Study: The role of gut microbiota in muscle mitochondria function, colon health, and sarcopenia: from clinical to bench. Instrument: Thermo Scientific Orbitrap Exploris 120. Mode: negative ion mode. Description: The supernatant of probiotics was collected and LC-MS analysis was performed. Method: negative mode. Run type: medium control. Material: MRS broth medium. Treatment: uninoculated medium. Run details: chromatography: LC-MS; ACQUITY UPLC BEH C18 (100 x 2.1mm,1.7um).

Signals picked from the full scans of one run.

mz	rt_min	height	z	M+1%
547.3	3.55	1.2e5	-	-
109.0	3.55	6.8e4	-	-
92.0	3.55	5.9e4	-	-
428.2	3.56	1.1e6	-	-
221.1	3.56	9.3e5	-	-
400.2	3.56	5.6e5	-	-
471.2	3.56	4.6e5	-	-
287.1	3.56	3.9e5	-	-
602.3	3.56	2.6e5	1	44
234.1	3.56	2.3e5	-	-
410.1	3.56	2.1e5	-	-
492.2	3.56	2.0e5	-	-
182.0	3.56	1.9e5	-	-
256.1	3.56	1.5e5	-	-
574.2	3.56	1.3e5	-	-
294.1	3.56	1.3e5	-	-
888.4	3.56	1.3e5	-	-
608.3	3.56	1.0e5	-	-
396.1	3.56	8.7e4	-	-
299.1	3.57	1.7e6	1	13
216.1	3.57	1.6e6	-	-
156.0	3.57	1.5e6	1	15
559.3	3.57	1.3e6	1	27
455.2	3.57	1.3e6	1	19
128.0	3.57	1.0e6	-	-
285.1	3.57	7.5e5	-	-
519.3	3.57	7.3e5	1	30
609.3	3.57	7.0e5	1	35
278.1	3.57	6.8e5	1	21
329.2	3.57	5.8e5	-	-
367.1	3.57	5.4e5	-	-
378.2	3.57	5.2e5	-	-
556.2	3.57	4.9e5	-	-
458.2	3.57	4.6e5	-	-
253.1	3.57	3.9e5	-	-
493.2	3.57	3.6e5	-	-
557.3	3.57	3.4e5	1	35
83.0	3.57	3.1e5	-	-
324.1	3.57	3.0e5	-	-
738.3	3.57	2.9e5	-	-
534.2	3.57	2.8e5	-	-
135.0	3.57	2.4e5	-	-
434.2	3.57	2.3e5	-	-
661.3	3.57	2.0e5	-	-
719.3	3.57	1.8e5	1	54
790.4	3.57	1.7e5	-	-
275.1	3.57	1.6e5	-	-
596.3	3.57	1.1e5	-	-
899.4	3.57	9.8e4	-	-
422.2	3.58	1.5e6	1	19
703.3	3.58	8.4e5	1	43
586.3	3.58	8.1e5	-	-
489.2	3.58	6.7e5	1	33
577.3	3.58	4.6e5	-	-
668.3	3.58	4.0e5	1	33
577.8	3.58	3.6e5	-	-
238.1	3.58	3.1e5	-	-
220.1	3.58	3.0e5	-	-
684.3	3.58	2.7e5	-	-
626.3	3.58	2.3e5	-	-
682.3	3.58	2.2e5	-	-
236.1	3.58	1.9e5	-	-
564.3	3.58	1.7e5	-	-
237.1	3.58	1.2e5	-	-
643.3	3.58	8.1e4	-	-
166.0	3.60	1.8e6	-	-
100.0	3.60	1.6e6	-	-
172.1	3.60	1.4e6	-	-
242.1	3.60	1.3e6	-	-
301.1	3.60	1.0e6	-	-
330.2	3.60	5.7e5	-	-
158.0	3.60	5.3e5	-	-
546.2	3.60	4.1e5	-	-
283.3	3.60	3.4e5	-	-
477.1	3.60	3.3e5	-	-
264.1	3.60	3.0e5	-	-
168.0	3.60	3.0e5	-	-
204.0	3.60	2.9e5	-	-
511.3	3.60	2.5e5	-	-
470.2	3.60	2.1e5	-	-
503.2	3.60	2.0e5	-	-
328.1	3.60	1.9e5	-	-
86.0	3.60	1.6e5	-	-
433.1	3.60	1.4e5	-	-
248.1	3.60	1.3e5	-	-
514.2	3.60	1.1e5	-	-
515.1	3.60	1.1e5	-	-
432.2	3.60	1.1e5	-	-
639.3	3.60	1.1e5	-	-
495.7	3.60	1.0e5	-	-
632.2	3.61	1.3e6	-	-
254.1	3.61	1.2e6	-	-
414.2	3.61	6.3e5	-	-
475.2	3.61	3.8e5	-	-
288.1	3.61	3.0e5	-	-
309.1	3.61	2.8e5	1	19
528.2	3.61	2.6e5	-	-
486.2	3.61	2.5e5	1	36
588.2	3.61	1.6e5	-	-
648.3	3.61	1.6e5	-	-
584.3	3.61	1.2e5	-	-
440.2	3.61	6.2e4	-	-
465.2	3.61	6.0e4	-	-
360.2	3.62	8.2e5	-	-
303.1	3.62	7.1e5	-	-
611.3	3.62	6.7e5	-	-
217.1	3.62	4.6e5	-	-
676.3	3.62	3.9e5	-	-
404.1	3.62	3.9e5	-	-
604.3	3.62	3.3e5	-	-
483.1	3.62	2.8e5	-	-
521.2	3.62	2.7e5	-	-
501.2	3.62	2.6e5	-	-
484.2	3.62	2.5e5	-	-
649.2	3.62	2.4e5	-	-
413.1	3.62	2.3e5	-	-
336.1	3.62	2.0e5	-	-
580.8	3.62	1.4e5	-	-
833.4	3.62	5.7e4	-	-
346.2	3.63	1.1e6	-	-
240.1	3.63	1.0e6	-	-
282.1	3.63	6.3e5	-	-
209.1	3.63	6.2e5	-	-
606.3	3.63	5.9e5	1	31
228.1	3.63	5.4e5	-	-
376.2	3.63	5.3e5	-	-
544.2	3.63	4.8e5	-	-
457.2	3.63	4.8e5	-	-
537.2	3.63	4.7e5	-	-
366.1	3.63	2.2e5	-	-
693.3	3.63	2.0e5	-	-
676.8	3.63	1.9e5	-	-
502.2	3.63	1.9e5	-	-
990.5	3.63	1.4e5	-	-
384.1	3.63	1.3e5	-	-
189.0	3.63	1.3e5	-	-
214.1	3.63	1.1e5	-	-
488.2	3.63	1.1e5	-	-
524.3	3.63	1.0e5	-	-
397.1	3.63	9.9e4	-	-
390.2	3.63	8.0e4	-	-
751.4	3.64	1.4e6	1	41
356.1	3.64	9.5e5	-	-
375.2	3.64	8.3e5	-	-
554.3	3.64	7.7e5	1	30
441.2	3.64	6.4e5	1	19
305.6	3.64	5.6e5	-	-
365.1	3.64	5.5e5	-	-
852.4	3.64	4.7e5	1	44
375.7	3.64	3.5e5	-	-
283.3	3.64	3.4e5	-	-
733.3	3.64	3.2e5	-	-
449.2	3.64	2.9e5	-	-
583.3	3.64	2.4e5	-	-
431.2	3.64	2.4e5	-	-
829.4	3.64	2.3e5	1	60
714.3	3.64	1.5e5	-	-
364.1	3.64	1.5e5	-	-
989.5	3.64	7.5e4	-	-
258.1	3.65	1.5e6	-	-
260.1	3.65	5.3e5	-	-
295.1	3.65	4.5e5	-	-
467.2	3.65	4.1e5	1	23
421.7	3.65	3.0e5	-	-
605.3	3.65	2.9e5	-	-
665.3	3.65	1.8e5	-	-
358.1	3.65	1.5e5	-	-
410.2	3.65	1.0e5	-	-
522.2	3.65	9.5e4	-	-
381.2	3.66	1.5e6	1	32
571.1	3.66	9.0e5	1	26
305.1	3.66	7.8e5	-	-
205.0	3.66	7.0e5	-	-
716.3	3.66	4.9e5	1	29
215.1	3.66	3.1e5	-	-
671.3	3.66	2.9e5	-	-
323.1	3.66	2.5e5	-	-
140.0	3.66	2.3e5	-	-
233.1	3.66	2.2e5	-	-
368.1	3.66	2.2e5	-	-
473.2	3.66	1.7e5	-	-
674.3	3.66	1.6e5	-	-
844.4	3.66	1.2e5	-	-
594.3	3.66	1.2e5	-	-
436.1	3.66	1.0e5	-	-
687.3	3.66	1.0e5	-	-
575.3	3.66	9.1e4	-	-
688.3	3.66	8.4e4	-	-
94.0	3.66	7.3e4	-	-
616.3	3.66	4.4e4	-	-
302.1	3.67	1.7e6	-	-
225.1	3.67	1.4e6	-	-
373.2	3.67	1.3e6	-	-
285.1	3.67	1.2e6	-	-
470.2	3.67	1.1e6	-	-
115.0	3.67	1.1e6	-	-
87.0	3.67	9.5e5	-	-
393.1	3.67	7.0e5	1	30
361.1	3.67	6.3e5	-	-
250.1	3.67	6.2e5	-	-
